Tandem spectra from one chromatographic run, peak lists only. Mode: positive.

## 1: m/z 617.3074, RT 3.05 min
m/e|Intensity
617.307|100
601.262|2
489.162|2
413.189|2
317.068|3
306.082|2
297.164|2
296.131|4
252.101|2
231.045|2
205.128|2
187.111|6
177.057|2
173.096|3
169.098|2
163.065|2
160.074|8
153.018|2
152.041|2
149.092|2
149.060|2
147.095|2
147.038|2
146.057|7
145.098|1
131.084|2
125.056|4
107.086|2

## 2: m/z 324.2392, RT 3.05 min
m/e|Intensity
322.202|29
310.221|13
309.268|6
309.228|98
308.216|14
308.141|6
307.208|14
304.188|10
290.202|7
290.150|6
289.203|12
275.870|6
233.171|9
193.133|8
192.127|5
178.049|5
177.107|6
176.047|5
175.131|54
173.113|16
158.128|5
133.087|6
124.075|15
117.088|100
115.072|64
103.070|7
102.067|6
101.093|9

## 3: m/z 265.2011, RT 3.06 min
m/e|Intensity
265.199|42
255.081|6
246.069|7
236.094|7
235.185|7
235.165|6
231.117|7
221.069|6
192.115|8
189.077|6
175.131|44
173.079|9
169.094|13
161.040|6
157.121|7
151.075|8
150.120|7
149.114|16
135.075|9
133.029|8
131.107|10
118.089|8
117.087|100
110.968|6
105.028|5
99.071|7
89.056|6
81.054|6

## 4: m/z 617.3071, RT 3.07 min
m/e|Intensity
617.304|100
477.184|7
427.117|6
413.201|6
405.264|6
340.144|6
321.184|7
317.071|10
302.042|10
297.144|8
290.167|6
251.120|7
251.065|6
207.067|8
195.067|8
187.125|8
177.056|15
175.113|7
175.036|6
173.094|9
161.032|6
160.074|8
146.059|7
144.079|8
141.066|9
125.062|6
105.015|6
97.023|5

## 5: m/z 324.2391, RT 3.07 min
m/e|Intensity
322.201|14
310.229|9
309.228|100
308.214|10
307.205|11
292.023|8
291.225|8
290.209|15
289.203|27
269.175|10
231.160|11
219.023|9
193.147|16
177.113|13
175.133|42
173.114|15
171.124|7
152.049|8
151.073|7
146.058|9
138.063|7
132.051|8
123.114|12
118.092|21
117.090|85
117.060|11
115.072|51
107.041|9

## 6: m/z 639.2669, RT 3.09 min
m/e|Intensity
637.378|13
637.314|14
636.389|15
636.315|10
619.294|9
333.101|17
319.098|14
318.098|21
312.154|30
311.152|61
311.122|15
294.145|10
293.136|29
273.078|9
215.069|12
207.062|16
169.046|13
167.105|60
159.114|9
150.102|13
149.095|100
145.044|12
121.099|61
119.081|13
117.048|9
109.040|11
93.067|22
81.027|29

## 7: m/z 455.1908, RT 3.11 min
m/e|Intensity
455.192|100
437.189|2
421.246|3
370.154|10
369.154|69
351.138|5
309.135|4
255.093|2
209.153|2
207.132|2
167.106|3
147.115|2
145.047|2
136.075|3
122.102|3
121.100|2

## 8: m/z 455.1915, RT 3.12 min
m/e|Intensity
455.192|100
437.173|2
371.160|2
370.159|11
369.153|59
351.147|6
309.134|5
304.195|2
209.156|5
207.137|5
191.142|4
165.123|2
121.096|2

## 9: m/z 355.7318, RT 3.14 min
m/e|Intensity
336.217|8
335.175|8
317.135|9
310.164|7
308.103|7
273.108|9
271.137|9
262.100|9
252.155|7
239.144|9
221.137|28
206.129|19
191.123|9
190.133|7
188.103|7
177.114|18
167.071|13
155.103|22
148.102|7
147.096|11
146.091|8
140.095|14
134.086|8
133.084|100
103.073|44
102.064|26
89.055|47
87.037|7

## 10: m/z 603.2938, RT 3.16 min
m/e|Intensity
603.294|100
601.282|14
601.181|6
561.289|6
395.292|6
359.116|7
355.232|9
347.094|6
341.271|6
316.200|6
305.237|6
303.234|8
280.133|10
222.112|6
215.129|7
215.104|10
205.122|9
189.057|6
187.103|6
173.097|8
160.075|11
159.116|7
137.061|6
135.114|9
133.083|7
121.096|7
119.079|11
97.025|7

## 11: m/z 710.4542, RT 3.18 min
m/e|Intensity
710.459|93
707.312|15
693.434|31
500.163|27
492.311|16
373.151|16
368.252|15
367.245|100
353.099|16
349.236|38
347.169|20
325.111|30
289.142|16
275.204|54
269.177|19
256.061|18
251.141|17
229.144|21
221.082|18
209.081|16
207.067|23
191.142|15
167.102|13
153.054|15
145.020|20
133.084|17
103.071|16
103.036|14

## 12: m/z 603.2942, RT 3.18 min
m/e|Intensity
603.295|100
601.329|17
588.206|11
559.319|13
425.174|11
339.248|16
301.076|15
278.122|15
271.133|12
271.098|12
261.143|17
253.182|11
249.051|18
239.179|14
235.097|14
226.082|13
215.106|16
207.074|14
205.123|21
177.064|19
165.092|13
160.074|65
143.077|30
133.082|16
123.114|12
121.098|22
107.080|14
87.041|12

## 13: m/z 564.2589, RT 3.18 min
m/e|Intensity
562.334|20
562.261|24
562.201|15
561.189|19
463.285|19
381.189|15
343.086|35
323.138|16
318.100|56
317.190|16
313.073|17
311.101|16
309.092|19
308.094|100
288.056|17
247.168|18
239.163|31
238.108|17
231.044|15
213.040|17
177.053|50
176.048|15
145.028|17
137.057|16
127.108|21
127.040|16
103.068|15
89.054|15

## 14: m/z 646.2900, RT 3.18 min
m/e|Intensity
646.288|66
644.211|13
643.271|19
587.248|15
578.177|12
463.265|15
445.256|31
381.249|13
361.127|12
289.053|12
251.125|12
235.115|29
234.113|100
207.070|21
205.088|18
195.058|14
191.095|21
183.078|11
180.107|11
178.054|13
177.051|19
175.060|13
169.071|12
147.042|14
145.098|13
145.054|13
105.066|18
85.062|12

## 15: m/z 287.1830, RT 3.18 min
m/e|Intensity
287.183|100
285.179|14
277.118|9
271.137|10
269.173|12
250.084|8
234.989|7
233.153|8
227.049|9
213.091|10
201.008|9
200.094|8
199.076|9
178.015|7
170.076|7
163.076|8
155.104|6
153.116|7
149.131|6
140.074|6
139.065|7
133.099|6
126.970|10
123.112|8
113.055|7
112.972|6
107.084|7
101.002|7

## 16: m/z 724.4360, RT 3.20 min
m/e|Intensity
724.430|100
722.856|15
721.229|14
530.169|19
501.165|10
500.160|36
468.133|21
413.124|58
383.117|11
369.101|10
367.251|30
367.203|9
353.102|42
350.247|9
349.236|20
341.067|9
321.072|10
305.091|9
293.085|12
275.203|28
269.175|28
247.154|10
229.145|31
177.055|11
161.131|11
153.054|23
145.052|12
137.062|10

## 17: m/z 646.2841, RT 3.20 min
m/e|Intensity
646.285|38
644.257|26
644.193|19
643.345|34
643.297|28
505.272|20
446.254|19
427.251|19
417.168|23
396.163|22
323.153|24
273.095|19
249.185|21
235.114|34
234.112|100
233.115|21
216.107|28
211.034|21
208.117|19
190.087|24
185.041|22
178.063|25
165.088|29
163.111|20
149.134|23
145.102|22
127.038|20
121.099|27

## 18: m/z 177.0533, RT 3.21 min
m/e|Intensity
177.055|100
166.080|9
159.112|9
153.177|8
149.056|13
145.021|49
136.044|9
134.029|5
118.037|11
117.087|11
117.031|28

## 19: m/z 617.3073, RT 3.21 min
m/e|Intensity
617.303|100
515.180|7
459.127|7
440.323|13
438.150|7
421.315|11
393.185|8
369.142|8
355.252|10
342.999|7
317.061|9
307.118|7
297.120|7
278.225|7
269.117|7
235.097|7
215.110|7
205.128|8
178.070|7
177.052|8
175.066|7
165.135|7
160.072|17
147.078|10
146.055|14
127.038|9
127.024|7
121.111|7

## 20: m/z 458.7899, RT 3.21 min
m/e|Intensity
457.244|36
457.203|40
456.224|27
456.193|56
450.277|20
354.148|18
249.063|15
243.149|24
231.050|21
221.135|45
211.167|46
210.120|23
209.162|17
207.069|24
193.161|16
191.143|86
177.162|29
177.111|100
177.053|22
173.130|18
155.100|20
148.099|23
147.043|21
144.075|16
133.083|100
131.067|29
107.080|23
89.055|81

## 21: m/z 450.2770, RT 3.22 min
m/e|Intensity
431.241|15
389.216|15
379.175|14
370.180|14
369.150|18
355.152|17
329.156|23
311.156|27
271.123|20
271.078|31
243.152|24
215.108|15
210.060|13
203.062|15
199.132|23
177.114|35
177.054|14
167.104|53
155.097|50
149.097|24
146.099|14
133.083|38
131.049|13
123.113|21
121.097|53
103.036|13
89.057|100
80.046|13

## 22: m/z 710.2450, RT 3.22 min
m/e|Intensity
708.399|25
694.257|32
555.254|22
554.254|47
530.170|33
523.236|37
521.204|21
500.146|29
494.214|21
468.122|21
454.136|22
385.255|21
368.255|26
367.250|100
359.143|22
349.238|62
301.124|21
293.212|22
275.208|36
269.173|36
257.199|21
247.168|21
231.051|25
208.066|27
177.053|74
147.095|37
147.040|23
85.026|23

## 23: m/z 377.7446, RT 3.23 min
m/e|Intensity
376.243|18
375.232|49
371.229|8
369.228|11
298.173|7
240.094|6
221.137|36
202.104|7
199.126|25
193.134|6
190.124|7
177.110|55
173.099|13
162.105|11
161.056|6
160.086|7
155.098|60
148.102|6
147.099|31
146.095|13
133.084|87
104.076|6
103.070|97
102.066|19
90.058|12
89.056|100
81.065|7
80.050|12

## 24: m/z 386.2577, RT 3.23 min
m/e|Intensity
383.688|14
380.222|27
378.245|22
371.225|14
369.232|21
350.091|14
322.143|14
302.699|19
281.079|19
265.089|22
237.089|21
232.130|24
221.139|29
210.110|15
193.139|18
191.122|15
177.109|61
177.080|16
168.106|16
162.108|21
155.096|17
149.093|14
147.104|37
134.091|33
133.085|89
123.038|14
103.072|100
89.055|85

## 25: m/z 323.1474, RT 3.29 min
m/e|Intensity
323.148|100
314.144|6
306.094|8
297.104|5
293.091|7
287.119|6
276.067|6
265.081|5
263.102|7
249.160|5
239.173|8
236.090|4
215.081|4
215.023|9
207.060|9
198.043|9
176.069|8
174.012|7
167.080|7
161.062|8
135.114|8
135.080|8
128.982|5
127.074|7
123.089|15
122.075|7
81.066|6

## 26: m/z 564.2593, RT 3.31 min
m/e|Intensity
562.267|5
561.369|4
548.189|4
546.257|7
418.129|6
417.119|21
352.136|4
313.079|4
309.101|4
308.094|16
293.217|4
289.175|3
275.206|7
256.069|16
255.066|100
239.182|3
215.143|4
207.073|4
187.110|3
179.049|5
177.049|6
173.097|6
169.156|4
147.042|3
145.100|4
143.104|4
127.109|4
89.054|5

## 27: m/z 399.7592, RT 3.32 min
m/e|Intensity
309.192|8
265.168|14
254.141|8
243.153|12
221.140|36
206.138|7
199.128|20
191.138|6
190.121|7
188.107|6
184.118|6
177.110|88
173.097|9
168.108|13
162.106|9
151.083|18
147.100|43
146.093|12
133.082|90
118.083|7
117.090|7
104.076|8
103.072|100
102.064|10
90.059|6
89.056|69
87.040|8
80.052|10

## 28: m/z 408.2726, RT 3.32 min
m/e|Intensity
400.255|41
399.760|79
375.108|15
326.724|16
306.032|17
281.110|16
275.144|18
271.127|17
254.135|18
221.141|52
208.140|18
206.133|24
195.108|18
188.105|17
177.111|61
177.054|21
166.092|16
158.999|15
155.096|30
147.100|40
133.085|58
131.072|23
124.089|17
107.083|15
103.072|59
102.063|18
89.056|100
80.053|21

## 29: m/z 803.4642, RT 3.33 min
m/e|Intensity
803.463|100
801.521|4
800.513|13
800.456|2
799.515|28
782.492|5
599.242|2
349.084|4
348.082|6
347.077|6
333.062|2
325.107|2
311.185|2
303.091|2
299.186|4
281.182|3
206.046|2
195.065|4
187.061|3
177.114|3
177.047|2
133.084|5
127.037|3
104.076|2
103.073|4
97.021|3
90.059|2
89.055|2

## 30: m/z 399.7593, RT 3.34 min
m/e|Intensity
385.193|13
367.253|15
293.074|16
285.149|10
265.167|11
243.153|18
221.139|16
219.173|13
212.028|11
211.103|11
209.137|12
206.968|11
206.136|10
199.066|10
195.073|12
177.111|69
168.107|15
165.129|15
165.096|11
155.096|43
147.095|18
133.084|68
118.078|13
105.063|14
103.070|72
95.045|18
89.056|100
83.040|12

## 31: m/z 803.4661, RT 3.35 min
m/e|Intensity
803.464|100
801.435|7
800.523|8
800.441|7
799.502|25
799.418|6
782.498|9
645.439|6
465.155|5
451.168|7
395.174|7
349.084|13
348.084|13
347.080|16
331.078|9
303.090|16
281.177|5
273.148|8
243.133|6
207.099|7
195.065|15
167.066|5
153.051|13
147.099|7
128.038|6
127.038|7
103.071|5
85.028|5

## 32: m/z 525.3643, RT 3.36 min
m/e|Intensity
523.216|35
343.283|29
328.290|28
327.290|68
325.273|40
309.278|36
308.266|20
307.262|100
291.270|34
290.256|21
289.251|41
289.060|26
277.254|19
275.089|17
273.259|23
271.242|25
207.167|15
177.162|22
153.128|35
139.110|39
137.130|21
133.098|19
123.114|16
119.084|17
111.115|30
109.097|35
95.082|15
81.065|18

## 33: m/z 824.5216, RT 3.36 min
m/e|Intensity
824.515|100
822.473|11
822.413|10
822.369|14
783.441|11
772.540|10
646.453|12
645.432|29
628.435|23
627.432|66
610.418|12
609.412|25
557.405|12
539.386|10
287.135|13
283.232|9
265.086|11
209.090|9
208.077|13
207.037|9
187.109|14
185.151|10
177.111|18
177.055|16
169.155|11
167.069|11
145.044|20
133.083|11

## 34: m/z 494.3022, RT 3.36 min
m/e|Intensity
491.271|7
231.050|3
225.193|5
201.060|4
199.123|4
179.060|3
178.056|20
177.054|100
168.116|3
155.094|5
149.096|4
145.097|3
145.027|27
133.083|10
123.113|4
121.098|4
109.024|4
97.061|7
96.082|4
89.057|11
86.095|4
80.049|4

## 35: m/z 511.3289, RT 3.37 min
m/e|Intensity
509.229|15
508.220|12
508.179|15
502.809|12
408.226|11
359.120|11
348.111|16
337.056|16
318.210|12
311.148|12
303.063|12
297.137|11
247.131|24
232.135|11
225.189|21
219.131|15
210.110|18
199.139|11
199.037|19
177.121|23
177.054|100
169.061|14
155.055|12
145.028|26
133.082|48
119.082|11
117.030|16
89.054|13

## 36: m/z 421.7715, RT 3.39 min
m/e|Intensity
420.264|10
419.263|62
413.301|10
353.214|15
297.179|13
265.167|17
243.156|17
236.024|10
221.140|33
199.127|9
184.116|18
178.115|16
177.113|77
175.096|19
171.139|10
166.100|11
163.006|9
162.107|18
155.099|16
151.083|17
149.128|8
147.098|25
146.093|14
140.092|13
133.083|78
124.079|8
103.073|100
89.055|69

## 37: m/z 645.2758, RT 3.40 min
m/e|Intensity
645.275|100
643.307|4
643.265|3
642.778|4
642.257|4
639.240|2
484.224|6
483.223|16
386.130|2
345.088|4
331.123|9
303.131|8
289.078|2
285.122|6
283.175|4
282.179|3
281.176|5
280.159|2
251.092|4
243.122|3
195.122|2
192.070|3
177.056|4
173.094|2
145.028|2
140.068|2
135.122|3
99.043|2

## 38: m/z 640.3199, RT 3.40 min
m/e|Intensity
638.170|5
637.300|4
637.239|4
637.177|15
593.321|4
462.240|3
459.243|4
365.108|3
351.171|3
332.085|9
331.083|80
319.227|4
317.056|4
316.059|27
315.995|3
301.042|5
299.187|5
289.088|3
283.185|3
282.177|27
281.176|100
250.097|4
219.103|6
207.138|6
167.065|3
145.046|4
81.063|4

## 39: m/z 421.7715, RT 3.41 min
m/e|Intensity
420.268|16
419.262|29
333.708|10
277.073|11
250.171|10
243.146|19
221.139|16
208.138|8
199.130|22
189.031|11
184.115|10
179.130|7
177.111|41
173.099|13
155.096|15
151.082|15
147.101|61
135.101|8
133.083|100
127.081|8
124.074|18
107.075|9
103.070|69
102.063|9
95.077|8
89.058|88
85.020|8
80.048|8

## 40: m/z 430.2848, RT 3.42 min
m/e|Intensity
424.243|22
422.274|56
421.767|21
414.096|17
361.238|18
311.144|23
309.204|15
269.189|17
265.160|15
252.170|18
231.147|16
231.100|16
230.157|15
217.122|19
210.119|26
207.059|23
191.127|17
178.082|15
177.115|42
173.097|19
165.088|17
155.102|25
151.089|25
145.045|15
133.084|65
127.040|20
103.073|46
89.056|100

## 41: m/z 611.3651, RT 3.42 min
m/e|Intensity
609.358|13
539.324|16
345.304|19
328.290|27
327.291|100
310.288|16
309.276|48
307.263|24
303.082|16
292.271|40
291.271|62
289.255|17
279.267|17
274.260|16
207.068|15
177.054|15
161.130|14
155.139|14
153.127|21
149.136|13
147.114|20
137.130|23
135.115|23
133.099|14
123.113|29
111.110|21
95.082|14
81.066|17

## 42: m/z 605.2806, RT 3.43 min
m/e|Intensity
605.277|44
602.290|26
443.234|36
425.210|22
323.185|23
320.228|20
307.266|100
295.258|20
291.271|30
289.252|53
282.182|37
281.182|49
277.248|20
207.136|31
193.159|25
191.142|30
177.050|21
174.118|19
171.115|20
159.115|28
149.130|29
149.090|19
145.046|52
135.117|25
131.084|27
123.110|26
121.095|20
95.078|22

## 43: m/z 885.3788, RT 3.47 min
m/e|Intensity
885.376|100
870.536|5
869.526|7
701.295|4
588.205|3
573.256|3
557.213|3
475.196|3
385.182|3
385.130|3
375.168|4
331.152|3
330.147|31
312.137|6
307.136|4
286.152|6
286.114|5
282.154|3
276.096|5
261.123|7
260.110|3
249.105|3
217.132|5
185.087|9
162.055|5
157.094|11
146.058|12
133.085|8

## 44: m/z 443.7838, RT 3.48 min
m/e|Intensity
443.781|12
441.079|26
383.120|10
371.228|12
286.107|12
280.163|14
279.152|27
265.168|23
221.139|51
215.149|14
206.133|17
199.127|29
177.111|62
175.100|11
166.088|11
162.107|13
155.104|12
151.084|17
147.099|25
144.074|14
141.100|11
133.082|94
124.079|13
121.097|14
117.087|22
103.071|63
102.064|13
89.054|100

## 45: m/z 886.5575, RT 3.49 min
m/e|Intensity
886.557|100
884.459|7
883.393|11
869.529|17
841.303|7
727.274|8
560.251|7
449.160|7
348.137|7
330.144|11
286.108|7
261.127|13
221.087|8
215.109|6
207.067|7
205.138|10
205.082|7
185.090|8
177.052|11
173.095|8
157.098|13
147.101|8
146.056|18
141.086|6
133.085|20
127.036|11
125.058|7
89.053|11

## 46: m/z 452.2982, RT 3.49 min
m/e|Intensity
452.296|12
450.130|16
446.262|11
445.819|11
443.787|22
443.141|12
368.764|14
327.204|14
313.143|11
293.100|12
288.087|100
273.067|28
254.145|11
239.140|18
237.160|12
232.129|15
221.140|31
217.125|12
203.072|79
188.103|36
175.037|17
174.072|11
133.084|20
103.070|57
102.064|12
99.042|11
89.055|43
85.061|11

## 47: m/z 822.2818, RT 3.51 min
m/e|Intensity
820.407|23
819.407|9
739.267|10
734.294|9
681.151|11
627.435|12
626.425|9
607.174|13
519.133|11
499.142|10
498.149|20
497.144|100
385.133|11
331.174|10
311.158|9
308.091|11
273.147|12
271.195|12
259.060|10
206.119|10
195.069|27
179.034|22
175.034|10
167.071|12
153.054|13
153.019|18
149.090|13
149.057|16

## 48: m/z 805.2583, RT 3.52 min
m/e|Intensity
801.348|10
643.199|12
642.211|9
589.182|9
521.202|10
521.147|10
500.167|8
499.148|12
498.151|42
497.147|100
496.140|9
495.128|8
311.093|23
299.135|7
263.057|11
219.017|7
195.063|45
195.028|12
179.034|19
177.058|16
153.051|29
153.016|54
149.059|15
147.060|11
145.026|9
137.059|8
129.052|14
119.088|8

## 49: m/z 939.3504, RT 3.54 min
m/e|Intensity
936.530|17
935.543|39
613.229|24
595.218|14
465.141|25
457.222|8
447.127|8
369.096|11
357.098|7
345.099|21
339.085|14
327.090|11
315.087|15
312.150|7
311.148|12
304.082|10
303.089|100
293.141|10
273.108|8
247.135|7
219.031|14
177.055|17
167.107|11
165.016|20
161.094|7
153.017|22
149.094|19
121.099|43

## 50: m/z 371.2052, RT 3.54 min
m/e|Intensity
371.205|100
369.092|4
367.188|6
362.037|6
355.180|4
353.066|9
333.252|3
331.080|5
328.091|5
301.189|4
245.094|4
244.072|5
231.027|6
217.088|4
217.048|4
207.109|5
207.064|12
197.044|4
175.049|3
163.121|5
162.986|3
158.998|3
152.116|4
147.081|4
139.044|4
111.071|4
97.059|4
85.025|4

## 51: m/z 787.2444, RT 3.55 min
m/e|Intensity
785.450|14
784.436|17
783.409|9
641.200|8
571.157|8
566.129|7
480.149|9
479.133|39
313.079|8
312.094|14
311.091|100
279.072|14
251.064|11
223.097|9
212.083|10
208.071|9
207.068|11
191.121|7
181.086|9
179.032|18
177.054|7
165.090|7
153.015|20
151.036|8
145.047|9
113.060|11
85.025|20
83.047|8

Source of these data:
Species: Citrus sinensis
Instrument: maXis 4G
Extract: ethanol (100%)
Material: leaf
Title: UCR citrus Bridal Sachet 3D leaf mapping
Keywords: citrus, orange, HLB, greening, leaf
MassIVE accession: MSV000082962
